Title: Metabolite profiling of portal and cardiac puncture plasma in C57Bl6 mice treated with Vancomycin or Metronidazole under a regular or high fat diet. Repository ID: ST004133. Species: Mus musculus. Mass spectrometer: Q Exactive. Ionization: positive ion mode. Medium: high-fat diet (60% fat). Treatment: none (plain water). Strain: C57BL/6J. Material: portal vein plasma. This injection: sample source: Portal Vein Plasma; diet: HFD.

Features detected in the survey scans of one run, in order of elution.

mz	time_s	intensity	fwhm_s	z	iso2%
133.073	505	1.7e6	1	-	-
90.054	506	1.6e6	1	1	-
375.713	506	1.3e6	4	1	-
750.416	506	2.1e5	4	1	-
184.071	506	1.8e5	3	-	-
409.112	506	1.8e5	1	-	-
172.030	506	3.0e5	8	-	-
176.040	506	5.1e5	4	-	-
307.108	506	3.0e5	3	-	-
123.080	506	2.9e5	28	-	-
525.282	506	2.9e5	3	-	-
171.035	506	1.9e5	8	-	-
90.054	507	2.2e6	4	-	-
678.330	507	6.7e5	3	1	-
234.000	507	4.0e5	4	-	-
163.122	507	3.9e5	4	-	-
111.020	507	2.7e5	5	-	-
143.958	507	6.7e5	10	-	-
114.066	507	5.5e5	6	-	-
145.954	507	3.9e5	9	-	-
205.081	507	2.8e5	4	-	-
161.969	507	2.7e5	12	-	-
496.337	507	2.4e5	9	-	-
264.141	507	2.4e5	5	-	-
126.054	507	2.3e5	17	-	-
301.100	507	2.2e5	3	-	-
155.055	507	2.0e5	5	-	-
141.983	507	2.7e5	11	-	-
152.021	507	2.5e5	8	-	-
432.168	507	1.9e5	3	-	-
264.148	508	1.2e6	4	-	-
547.264	508	9.1e5	4	1	-
438.176	508	2.6e5	4	-	-
186.980	508	1.5e6	13	-	-
518.315	508	3.1e5	5	-	-
131.533	508	3.0e5	11	-	-
142.990	508	2.3e5	12	-	-
86.096	508	2.1e5	2	-	-
286.123	508	1.8e5	3	-	-
185.988	508	2.1e5	11	-	-
140.995	509	7.1e5	11	-	-
188.977	509	2.1e5	14	-	-
163.964	509	1.9e5	12	-	-
189.122	510	7.1e5	4	1	-
226.011	510	6.7e5	12	-	-
139.987	510	5.7e5	12	-	-
190.118	510	2.5e5	4	-	-
136.047	510	2.6e6	3	-	-
257.201	510	1.1e6	4	2	-
228.006	510	2.5e5	12	-	-
583.400	510	2.1e5	4	1	-
177.099	510	1.9e5	4	-	-
102.127	511	2.5e6	4	-	-
239.147	511	2.5e5	43	-	-
562.339	511	1.5e6	9	2	-
292.203	511	1.1e6	4	2	-
329.152	511	2.6e5	2	1	-
220.065	511	2.6e5	4	-	-
113.070	511	2.3e5	4	-	-
428.331	511	2.1e5	4	1	-
409.112	511	1.7e5	11	-	-
214.058	511	6.3e5	2	1	9
301.209	512	1.9e5	6	2	-
563.342	512	3.0e5	6	-	-
146.080	512	6.5e5	4	1	-
135.101	513	2.6e5	23	-	-
111.020	513	2.5e5	5	-	-
387.305	513	2.3e5	3	1	-
102.127	513	2.4e6	2	-	-
245.074	514	3.2e5	32	-	-
343.085	515	1.1e6	4	1	9
327.111	515	9.6e5	4	1	5
118.086	515	7.5e5	5	1	-
100.111	515	2.1e5	22	-	-
288.103	516	3.6e5	4	1	5
154.067	516	3.2e5	3	2	-
194.095	516	2.0e5	4	2	-
75.099	516	4.9e5	2	-	-
144.556	516	2.5e5	3	-	-
272.206	516	2.3e5	4	-	-
173.091	516	1.7e5	4	-	-
198.087	517	2.7e5	3	-	-
104.070	517	5.4e5	1	-	-
90.054	518	2.9e5	18	-	-
221.168	518	1.3e6	4	2	-
355.009	518	2.4e5	4	1	51
262.127	518	1.8e5	3	1	-
104.070	518	2.5e6	1	-	-
216.062	518	1.3e6	4	1	2
584.854	518	9.9e5	8	-	-
585.355	519	3.4e5	10	-	-
255.089	519	1.8e5	4	1	-
102.127	519	2.4e6	4	-	-
246.132	519	2.0e5	3	1	-
584.352	519	1.7e6	10	-	-
245.159	519	2.6e5	4	1	-
253.182	520	3.3e5	5	-	-
256.211	520	8.2e5	4	1	-
284.206	521	4.6e5	5	-	-
205.119	521	3.9e5	1	-	-
85.027	521	2.3e5	2	-	-
261.142	521	1.7e5	4	-	-
110.008	522	9.8e5	2	1	5
102.127	522	2.4e6	5	-	-
276.117	522	9.3e5	4	1	-
196.153	522	1.9e5	16	-	-
111.009	523	1.8e5	6	-	-
265.014	523	1.9e5	4	-	-
110.008	523	1.4e6	4	-	-
128.019	523	1.4e6	7	1	-
205.120	523	1.2e6	2	-	-
152.035	523	1.1e6	7	1	-
169.045	523	1.0e6	7	-	-
85.028	523	6.7e5	2	-	-
144.981	523	5.2e5	16	-	-
562.339	523	3.8e5	9	-	-
226.103	524	7.9e5	4	1	-
145.049	524	6.1e5	4	1	-
407.236	524	3.6e5	2	-	-
146.979	524	3.0e5	24	-	-
171.185	524	8.4e5	64	-	-
192.061	524	7.8e5	8	-	-
94.045	524	3.6e5	5	-	-
181.987	524	2.2e5	23	-	-
130.086	524	2.2e5	6	-	-
135.101	524	2.6e5	3	-	-
330.146	524	2.1e5	3	-	-
223.987	524	1.8e5	2	-	-
130.016	525	3.0e5	4	-	-
562.840	525	2.9e5	6	-	-
112.006	525	2.9e5	5	-	-
354.009	525	1.8e5	5	-	-
129.065	525	5.7e5	4	-	-
102.127	525	2.3e6	2	-	-
607.368	525	5.1e5	7	-	-
272.206	526	3.7e5	4	-	-
145.169	526	3.6e5	137	-	-
85.028	526	2.6e5	2	-	-
248.147	526	7.1e5	3	1	-
103.130	526	1.9e5	34	-	-
349.015	526	1.9e6	4	1	41
110.008	526	8.6e5	2	-	-
606.365	527	1.7e6	10	2	-
166.052	527	2.4e6	4	1	5
262.163	527	1.4e6	3	1	-
102.127	527	2.4e6	4	-	-
188.034	527	1.9e5	5	-	-
159.076	528	3.8e5	4	-	-
104.106	528	6.4e5	1	-	-
274.222	528	2.1e5	3	-	-
102.127	528	2.3e6	1	-	-
75.100	528	4.6e5	2	-	-
125.986	529	1.0e6	2	-	-
104.106	529	6.5e5	14	-	-
132.138	529	1.8e5	4	-	-
221.168	531	2.5e5	4	2	-
102.127	531	2.4e6	4	-	-
84.959	531	5.9e5	2	-	-
584.352	532	5.2e5	7	-	-
218.084	532	1.6e5	1	-	-
162.102	533	1.5e6	3	-	-
217.080	533	1.4e6	4	-	-
142.026	533	5.0e5	11	-	-
240.179	533	2.8e5	44	-	-
85.027	534	1.8e5	2	-	-
163.109	534	2.1e6	4	-	-
152.946	534	5.4e5	13	-	-
584.854	534	4.4e5	5	-	-
200.067	534	3.4e5	3	-	-
125.020	534	1.7e5	1	-	-
184.093	534	2.2e6	4	1	-
323.215	534	1.1e6	3	1	-
122.546	534	3.8e5	7	-	-
345.197	534	3.0e5	2	-	-
255.942	534	2.7e5	9	-	-
100.111	534	2.4e5	1	-	-
165.119	534	2.9e5	4	-	-
248.147	535	1.8e6	5	1	-
195.122	535	7.1e5	459	-	-
90.525	535	2.1e5	6	-	-
114.091	535	2.1e5	12	-	-
102.127	535	2.4e6	2	-	-
628.377	535	2.2e6	7	2	-
102.033	535	5.5e5	6	-	-
81.017	535	2.8e5	27	-	-
159.934	535	1.8e5	3	-	-
84.959	535	1.6e6	5	-	-
111.039	535	6.0e5	8	-	-
168.122	535	1.9e5	17	-	-
116.070	536	2.0e5	9	-	-
642.392	536	1.9e5	1	-	-
129.978	536	2.4e5	14	-	-
217.103	536	1.9e5	18	-	-
102.127	537	2.3e6	2	-	-
171.005	537	2.0e5	8	-	-
273.953	537	2.0e5	9	-	-
185.022	537	1.2e6	10	1	-
193.973	537	4.4e5	11	-	-
208.038	538	9.7e5	9	-	-
143.996	538	2.2e6	10	1	-
